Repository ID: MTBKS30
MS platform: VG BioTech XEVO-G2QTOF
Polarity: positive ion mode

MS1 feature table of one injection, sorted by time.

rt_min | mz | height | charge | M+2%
9.96 | 115.964 | 1.3e2 | - | -
9.96 | 186.981 | 4.5e2 | - | -
9.96 | 190.956 | 2.1e2 | - | -
9.96 | 496.334 | 1.3e2 | - | -
9.97 | 140.993 | 2.8e2 | - | -
9.97 | 195.992 | 1.8e2 | - | -
9.97 | 114.017 | 1.4e2 | - | -
9.97 | 132.531 | 1.4e2 | - | -
9.98 | 223.989 | 3.0e2 | - | -
9.98 | 149.930 | 1.9e2 | - | -
9.98 | 142.989 | 1.6e2 | - | -
9.99 | 283.260 | 2.4e2 | - | -
9.99 | 158.959 | 2.3e2 | - | -
9.99 | 169.083 | 1.4e2 | - | -
9.99 | 281.250 | 1.9e2 | - | -
9.99 | 255.224 | 1.4e2 | - | -
10.00 | 106.085 | 1.4e2 | - | -
10.00 | 182.962 | 1.4e2 | - | -
10.00 | 284.911 | 1.5e2 | - | -
10.01 | 223.989 | 2.9e2 | - | -
10.02 | 163.035 | 2.5e2 | - | -
10.02 | 110.020 | 2.0e2 | - | -
10.02 | 188.956 | 1.5e2 | - | -
10.04 | 163.040 | 3.4e2 | - | -
10.04 | 148.060 | 2.3e2 | - | -
10.04 | 156.990 | 2.3e2 | - | -
10.04 | 147.929 | 1.6e2 | - | -
10.04 | 143.954 | 1.3e2 | - | -
10.05 | 255.230 | 2.5e2 | - | -
10.06 | 195.992 | 1.8e2 | - | -
10.06 | 141.983 | 3.2e2 | - | -
10.06 | 110.018 | 2.6e2 | - | -
10.06 | 182.966 | 1.7e2 | - | -
10.06 | 154.962 | 1.3e2 | - | -
10.07 | 85.077 | 2.2e2 | - | -
10.07 | 139.993 | 2.2e2 | - | -
10.07 | 182.960 | 1.6e2 | - | -
10.07 | 100.509 | 1.3e2 | - | -
10.07 | 171.148 | 1.6e2 | - | -
10.08 | 522.353 | 2.6e2 | - | -
10.08 | 354.407 | 1.4e2 | - | -
10.08 | 158.957 | 1.3e2 | - | -
10.08 | 188.958 | 1.5e2 | - | -
10.08 | 158.965 | 1.5e2 | - | -
10.09 | 140.994 | 2.7e2 | - | -
10.09 | 113.016 | 4.4e2 | - | -
10.09 | 131.534 | 3.3e2 | - | -
10.09 | 279.161 | 3.0e2 | - | -
10.10 | 317.117 | 1.8e2 | - | -
10.10 | 109.521 | 1.7e2 | - | -
10.10 | 114.016 | 1.5e2 | - | -
10.10 | 149.925 | 1.3e2 | - | -
10.10 | 522.353 | 3.2e2 | - | -
10.10 | 163.035 | 1.9e2 | - | -
10.11 | 182.959 | 2.6e2 | - | -
10.11 | 94.044 | 2.1e2 | - | -
10.11 | 151.033 | 2.1e2 | - | -
10.11 | 169.086 | 1.5e2 | - | -
10.11 | 317.110 | 1.4e2 | - | -
10.11 | 182.965 | 2.5e2 | - | -
10.11 | 147.931 | 2.1e2 | - | -
10.11 | 188.955 | 1.5e2 | - | -
10.12 | 223.984 | 3.5e2 | - | -
10.12 | 99.513 | 2.2e2 | - | -
10.12 | 205.080 | 1.4e2 | - | -
10.12 | 91.506 | 2.4e2 | - | -
10.12 | 91.499 | 1.6e2 | - | -
10.12 | 224.165 | 1.6e2 | - | -
10.13 | 283.261 | 4.1e2 | 1 | -
10.13 | 279.153 | 2.1e2 | - | -
10.13 | 101.071 | 1.7e2 | - | -
10.13 | 143.957 | 1.4e2 | - | -
10.13 | 150.025 | 1.4e2 | - | -
10.13 | 113.014 | 2.0e2 | - | -
10.13 | 160.982 | 1.5e2 | - | -
10.13 | 297.238 | 1.4e2 | - | -
10.14 | 186.980 | 4.7e2 | - | -
10.14 | 205.084 | 2.0e2 | - | -
10.14 | 132.529 | 1.3e2 | - | -
10.14 | 148.059 | 2.3e2 | - | -
10.15 | 279.166 | 1.9e2 | - | -
10.15 | 283.266 | 3.4e2 | - | -
10.15 | 267.263 | 1.6e2 | - | -
10.15 | 94.043 | 1.3e2 | - | -
10.15 | 94.045 | 2.5e2 | - | -
10.17 | 317.116 | 2.7e2 | - | -
10.17 | 354.410 | 1.5e2 | - | -
10.17 | 158.962 | 1.4e2 | - | -
10.17 | 91.498 | 1.7e2 | - | -
10.17 | 171.150 | 1.4e2 | - | -
10.18 | 140.996 | 2.3e2 | - | -
10.18 | 178.990 | 1.5e2 | - | -
10.19 | 142.987 | 1.6e2 | - | -
10.19 | 160.984 | 1.5e2 | - | -
10.19 | 91.497 | 1.3e2 | - | -
10.22 | 148.058 | 2.4e2 | - | -
10.22 | 153.957 | 1.3e2 | - | -
10.22 | 284.905 | 1.6e2 | - | -
10.22 | 158.986 | 1.4e2 | - | -
10.22 | 147.076 | 1.3e2 | - | -
10.23 | 85.073 | 1.8e2 | - | -
10.23 | 91.503 | 3.0e2 | - | -
10.23 | 149.931 | 1.9e2 | - | -
10.23 | 156.993 | 1.7e2 | - | -
10.24 | 255.230 | 1.6e2 | - | -
10.24 | 143.955 | 1.3e2 | - | -
10.24 | 223.989 | 3.1e2 | - | -
10.25 | 169.085 | 1.4e2 | - | -
10.25 | 286.909 | 1.3e2 | - | -
10.25 | 267.267 | 1.5e2 | - | -
10.26 | 140.995 | 2.3e2 | - | -
10.26 | 449.101 | 1.2e2 | - | -
10.26 | 163.038 | 3.3e2 | - | -
10.27 | 101.072 | 2.6e2 | - | -
10.27 | 182.957 | 2.3e2 | - | -
10.27 | 140.999 | 2.2e2 | - | -
10.27 | 190.955 | 2.0e2 | - | -
10.28 | 171.153 | 1.7e2 | - | -
10.28 | 99.511 | 1.4e2 | - | -
10.28 | 156.993 | 1.9e2 | - | -
10.28 | 279.227 | 1.3e2 | - | -
10.28 | 153.134 | 1.3e2 | - | -
10.29 | 151.033 | 1.6e2 | - | -
10.29 | 186.980 | 3.6e2 | - | -
10.29 | 114.017 | 1.4e2 | - | -
10.30 | 186.976 | 2.7e2 | - | -
10.30 | 94.045 | 2.3e2 | - | -
10.30 | 147.934 | 1.8e2 | - | -
10.30 | 91.507 | 1.3e2 | - | -
10.30 | 106.085 | 1.7e2 | - | -
10.31 | 321.216 | 1.8e2 | - | -
10.31 | 182.963 | 2.6e2 | - | -
10.32 | 283.271 | 4.0e2 | - | -
10.32 | 94.043 | 2.6e2 | - | -
10.32 | 171.151 | 1.7e2 | - | -
10.32 | 137.962 | 1.4e2 | - | -
10.32 | 158.988 | 1.4e2 | - | -
10.32 | 156.990 | 2.4e2 | - | -
10.32 | 339.161 | 1.3e2 | - | -
10.33 | 149.931 | 1.5e2 | - | -
10.33 | 102.127 | 1.4e2 | - | -
10.33 | 245.107 | 1.3e2 | - | -
10.33 | 85.077 | 2.5e2 | - | -
10.34 | 132.531 | 2.2e2 | - | -
10.34 | 267.273 | 2.2e2 | - | -
10.34 | 160.982 | 1.2e2 | - | -
10.35 | 182.961 | 2.7e2 | - | -
10.35 | 284.913 | 3.3e2 | - | -
10.35 | 148.060 | 2.6e2 | - | -
10.35 | 279.233 | 1.7e2 | - | -
10.35 | 449.116 | 1.4e2 | - | -
10.35 | 165.983 | 1.4e2 | - | -
10.36 | 223.987 | 4.0e2 | - | -
10.36 | 255.233 | 2.0e2 | - | -
10.39 | 281.253 | 1.7e2 | - | -
10.39 | 142.122 | 1.4e2 | - | -
10.39 | 149.025 | 1.7e2 | - | -
10.40 | 188.958 | 2.3e2 | - | -
10.40 | 94.048 | 1.4e2 | - | -
10.41 | 140.993 | 3.2e2 | - | -
10.41 | 190.956 | 1.4e2 | - | -
10.41 | 256.913 | 1.6e2 | - | -
10.42 | 156.988 | 2.4e2 | - | -
10.43 | 91.503 | 3.2e2 | - | -
10.43 | 111.525 | 3.1e2 | - | -
10.43 | 188.956 | 2.3e2 | - | -
10.43 | 147.930 | 1.7e2 | - | -
10.44 | 141.982 | 2.8e2 | - | -
10.44 | 158.960 | 1.6e2 | - | -
10.45 | 102.127 | 1.4e2 | - | -
10.45 | 284.913 | 2.3e2 | - | -
10.45 | 267.266 | 1.8e2 | - | -
10.46 | 140.997 | 2.7e2 | - | -
10.46 | 281.246 | 1.9e2 | - | -
10.47 | 148.060 | 2.2e2 | - | -
10.47 | 156.987 | 1.7e2 | - | -
10.47 | 190.961 | 1.5e2 | - | -
10.47 | 449.110 | 1.6e2 | - | -
10.47 | 279.235 | 1.3e2 | - | -
10.48 | 223.987 | 3.7e2 | - | -
10.48 | 131.533 | 3.4e2 | - | -
10.48 | 130.049 | 3.2e2 | - | -
10.48 | 186.982 | 3.9e2 | - | -
10.48 | 281.249 | 1.9e2 | - | -
10.49 | 173.132 | 4.1e2 | - | -
10.49 | 301.215 | 3.7e2 | - | -
10.49 | 116.071 | 1.5e2 | - | -
10.50 | 255.208 | 3.2e2 | - | -
10.50 | 141.986 | 3.2e2 | - | -
10.50 | 140.993 | 2.5e2 | - | -
10.50 | 284.913 | 2.4e2 | - | -
10.50 | 355.103 | 1.4e2 | - | -
10.51 | 284.908 | 2.3e2 | - | -
10.51 | 106.085 | 1.9e2 | - | -
10.51 | 158.989 | 1.3e2 | - | -
10.51 | 149.022 | 1.6e2 | - | -
10.51 | 182.964 | 3.5e2 | - | -
10.51 | 186.987 | 2.2e2 | - | -
10.51 | 147.933 | 2.0e2 | - | -
10.51 | 160.981 | 1.7e2 | - | -
